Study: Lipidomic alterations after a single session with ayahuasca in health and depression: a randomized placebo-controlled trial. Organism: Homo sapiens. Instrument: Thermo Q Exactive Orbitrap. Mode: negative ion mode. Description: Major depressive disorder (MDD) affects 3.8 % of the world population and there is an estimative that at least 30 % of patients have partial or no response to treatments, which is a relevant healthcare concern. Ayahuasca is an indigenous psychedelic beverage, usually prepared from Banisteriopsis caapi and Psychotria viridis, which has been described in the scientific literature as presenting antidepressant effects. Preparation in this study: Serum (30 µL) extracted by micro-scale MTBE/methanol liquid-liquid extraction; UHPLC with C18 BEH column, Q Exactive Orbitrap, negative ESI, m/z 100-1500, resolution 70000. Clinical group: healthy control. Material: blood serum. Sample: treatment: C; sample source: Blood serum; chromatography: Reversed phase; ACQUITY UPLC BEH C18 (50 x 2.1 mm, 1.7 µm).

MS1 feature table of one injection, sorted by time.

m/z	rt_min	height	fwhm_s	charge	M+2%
465.3516	10.51	2.5e5	4	-	-
141.0242	10.51	2.1e5	5	-	-
174.9622	10.51	1.8e5	7	-	-
604.2530	10.52	3.1e5	14	-	-
597.2173	10.52	3.0e5	13	-	-
464.0157	10.52	2.8e5	35	-	-
724.2873	10.54	4.3e5	21	-	-
203.9826	10.54	3.7e5	28	-	-
534.8204	10.54	3.7e5	4	-	-
500.9163	10.54	1.9e5	4	-	-
350.8502	10.55	3.9e5	33	-	-
469.3113	10.55	3.1e5	31	-	-
334.9385	10.55	3.1e5	38	-	-
417.3223	10.55	2.7e5	25	-	-
354.9257	10.55	2.6e5	10	-	-
125.0432	10.55	2.1e5	5	-	-
445.2432	10.55	2.1e5	11	-	-
301.1658	10.55	1.9e5	6	-	-
156.9441	10.56	3.9e5	39	-	-
561.4522	10.56	3.8e5	13	-	-
418.9547	10.56	3.6e5	16	-	-
557.3011	10.56	3.1e5	14	-	-
707.6558	10.56	3.0e5	5	-	-
572.8231	10.56	2.5e5	21	-	-
869.6102	10.57	3.7e5	37	-	-
353.9294	10.57	3.5e5	44	-	-
396.9828	10.57	3.4e5	59	-	-
447.3332	10.57	3.3e5	11	-	-
697.3272	10.57	3.1e5	20	-	-
437.0256	10.57	2.7e5	33	-	-
183.1025	10.57	2.0e5	15	-	-
552.3646	10.57	2.0e5	8	-	-
418.9676	10.58	4.6e5	48	-	-
291.0077	10.58	4.2e5	46	-	-
202.0295	10.58	3.9e5	7	-	-
612.3672	10.58	3.0e5	18	-	-
224.9929	10.58	2.6e5	5	-	-
176.9810	10.60	4.3e5	32	-	-
465.4313	10.60	3.3e5	9	-	-
510.9185	10.60	3.0e5	31	-	-
371.1709	10.60	2.3e5	13	-	-
268.9017	10.60	2.3e5	4	-	-
315.9274	10.61	4.2e5	16	-	-
372.8863	10.61	4.1e5	42	-	-
639.2646	10.61	3.9e5	15	-	-
275.9715	10.61	3.1e5	5	-	-
316.9245	10.61	3.0e5	11	-	-
751.3063	10.61	2.7e5	10	-	-
178.9430	10.61	2.4e5	13	-	-
194.9886	10.61	2.3e5	8	-	-
428.9151	10.62	4.4e5	25	-	-
314.9158	10.62	4.0e5	31	-	-
196.9943	10.62	3.4e5	31	-	-
496.8904	10.62	3.3e5	41	-	-
712.3067	10.62	2.4e5	7	-	-
487.2904	10.63	2.7e5	23	-	-
407.2824	10.63	2.2e5	7	-	-
667.3165	10.64	4.2e5	24	-	-
334.9929	10.64	3.6e5	33	-	-
173.0454	10.64	3.3e5	8	-	-
511.3306	10.64	3.3e5	23	-	-
314.8734	10.64	3.3e5	36	-	-
174.9924	10.64	3.3e5	8	-	-
216.0045	10.64	3.1e5	11	-	-
287.0446	10.64	2.9e5	12	-	-
290.8835	10.64	2.9e5	37	-	-
676.2921	10.64	2.8e5	11	-	-
675.5198	10.64	2.5e5	5	-	-
300.9121	10.64	2.1e5	8	-	-
711.3041	10.65	4.5e5	16	-	-
608.4539	10.65	4.5e5	4	-	-
478.9338	10.65	4.2e5	37	-	-
472.9168	10.65	3.1e5	35	-	-
140.9722	10.65	2.4e5	30	-	-
671.5788	10.65	2.2e5	8	-	-
643.5549	10.67	4.3e5	43	-	-
259.1186	10.67	4.1e5	6	-	-
635.6320	10.67	2.6e5	6	-	-
725.2845	10.68	3.9e5	21	-	-
306.0266	10.68	3.7e5	23	-	-
284.0304	10.68	3.5e5	67	-	-
769.3666	10.68	3.4e5	6	1	-
389.1816	10.68	2.8e5	10	-	-
254.9066	10.68	2.7e5	4	-	-
141.0615	10.68	2.4e5	43	-	-
657.3166	10.68	2.2e5	6	-	-
141.0110	10.69	4.5e5	19	-	-
416.9418	10.69	3.1e5	23	-	-
187.0977	10.69	2.6e5	8	-	-
389.2180	10.69	2.1e5	6	-	-
762.5086	10.70	4.2e5	6	-	-
492.9622	10.70	4.0e5	24	-	-
567.3775	10.70	3.7e5	19	-	-
365.0318	10.70	3.5e5	55	-	-
375.1662	10.70	3.2e5	6	-	-
211.1339	10.70	2.4e5	6	-	-
328.8847	10.71	3.5e5	35	-	-
703.6606	10.71	3.4e5	8	-	-
332.8842	10.71	3.1e5	8	-	-
556.8568	10.71	2.9e5	15	-	-
186.1135	10.71	2.4e5	6	-	-
227.1290	10.71	2.2e5	9	-	-
174.9924	10.72	2.9e5	12	-	-
484.3130	10.72	2.8e5	17	-	-
183.0330	10.72	2.7e5	10	-	-
371.2076	10.72	2.5e5	6	-	-
407.2824	10.72	2.4e5	7	-	-
203.0297	10.74	2.4e5	8	-	-
447.3334	10.75	2.5e5	5	-	-
598.9381	10.75	2.5e5	6	-	-
302.9991	10.76	4.0e5	55	-	-
705.6762	10.76	3.7e5	11	1	-
157.0505	10.76	3.3e5	21	-	-
875.3015	10.76	2.8e5	21	-	-
438.9790	10.76	2.8e5	13	-	-
275.0263	10.76	2.7e5	23	-	-
503.2867	10.76	2.6e5	6	-	-
151.0399	10.76	2.6e5	10	-	-
457.9990	10.77	3.8e5	54	-	-
141.0121	10.77	3.7e5	6	-	-
285.0263	10.77	3.6e5	50	-	-
355.0107	10.77	3.5e5	35	-	-
819.5951	10.77	3.4e5	35	-	-
476.9085	10.77	2.7e5	6	-	-
215.1288	10.77	2.3e5	7	-	-
396.3927	10.77	2.2e5	8	-	-
252.9787	10.78	3.1e5	14	-	-
480.3250	10.78	3.0e5	12	-	-
216.9176	10.78	2.6e5	20	-	-
358.9618	10.78	2.3e5	12	-	-
433.2444	10.78	2.1e5	7	-	-
873.3028	10.80	4.3e5	21	1	-
749.7025	10.80	3.9e5	13	-	-
456.9345	10.80	3.2e5	13	-	-
198.9756	10.80	2.3e5	14	-	-
759.4032	10.81	3.3e5	16	-	-
224.0233	10.81	2.8e5	27	-	-
243.1603	10.81	2.7e5	22	-	-
761.7031	10.81	2.3e5	9	-	-
202.9969	10.82	2.8e5	13	-	-
510.9184	10.82	2.3e5	7	-	-
141.0532	10.82	2.1e5	5	-	-
651.2471	10.83	2.5e5	13	-	-
621.2077	10.83	1.9e5	6	-	-
156.0013	10.84	3.3e5	26	-	-
494.5026	10.84	3.2e5	11	-	-
531.2844	10.84	3.1e5	36	-	-
483.0017	10.84	3.0e5	30	-	-
738.5076	10.84	2.7e5	6	-	-
803.7498	10.84	2.5e5	11	-	-
445.2434	10.84	2.2e5	6	-	-
104.3034	10.84	1.8e5	13	-	-
323.2206	10.85	3.1e5	18	-	-
347.1713	10.85	2.5e5	7	-	-
305.1606	10.85	2.2e5	5	-	-
626.5470	10.87	3.0e5	3	-	-
411.3481	10.87	2.2e5	4	-	-
415.1972	10.87	2.1e5	6	-	-
375.2934	10.87	1.9e5	5	-	-
257.0520	10.88	3.3e5	66	-	-
464.0157	10.88	3.2e5	52	-	-
605.4630	10.88	3.1e5	8	-	-
745.7076	10.88	3.0e5	9	-	-
183.1026	10.88	2.7e5	6	-	-
461.2400	10.88	2.6e5	14	-	-
285.2711	10.88	2.6e5	11	-	-
338.2396	10.88	2.5e5	12	-	-
747.7235	10.89	4.4e5	10	1	-
472.9169	10.89	2.1e5	5	-	-
182.9886	10.89	2.1e5	7	-	-
316.9244	10.89	1.9e5	6	-	-
297.0081	10.90	3.4e5	50	-	-
252.9788	10.90	2.5e5	10	-	-
791.7498	10.91	2.9e5	6	-	-
487.2903	10.91	2.5e5	12	-	-
241.1807	10.91	1.8e5	6	-	-
489.2705	10.93	2.6e5	7	-	-
689.6818	10.93	2.5e5	9	-	-
303.1817	10.93	1.8e5	4	-	-
387.1662	10.93	1.8e5	6	-	-
196.9944	10.94	2.6e5	17	-	-
183.0330	10.95	2.7e5	11	-	-
204.0000	10.95	2.7e5	9	-	-
215.1289	10.95	2.1e5	5	-	-
173.0043	10.96	2.5e5	6	-	-
516.9353	10.97	4.6e5	52	-	-
531.2824	10.97	3.2e5	104	-	-
925.8095	10.97	3.2e5	7	-	-
213.0155	10.97	2.8e5	8	-	-
611.3871	10.97	2.7e5	6	-	-
429.2126	10.97	2.4e5	7	-	-
383.2802	10.97	2.3e5	6	-	-
141.0111	10.98	4.0e5	8	-	-
371.1710	10.98	3.1e5	23	-	-
358.9620	10.98	3.0e5	24	-	-
299.1865	10.98	2.8e5	14	-	-
389.2181	10.98	2.6e5	6	-	-
456.9349	10.98	2.6e5	11	-	-
360.9769	10.98	2.4e5	11	-	-
405.2130	10.98	2.4e5	11	-	-
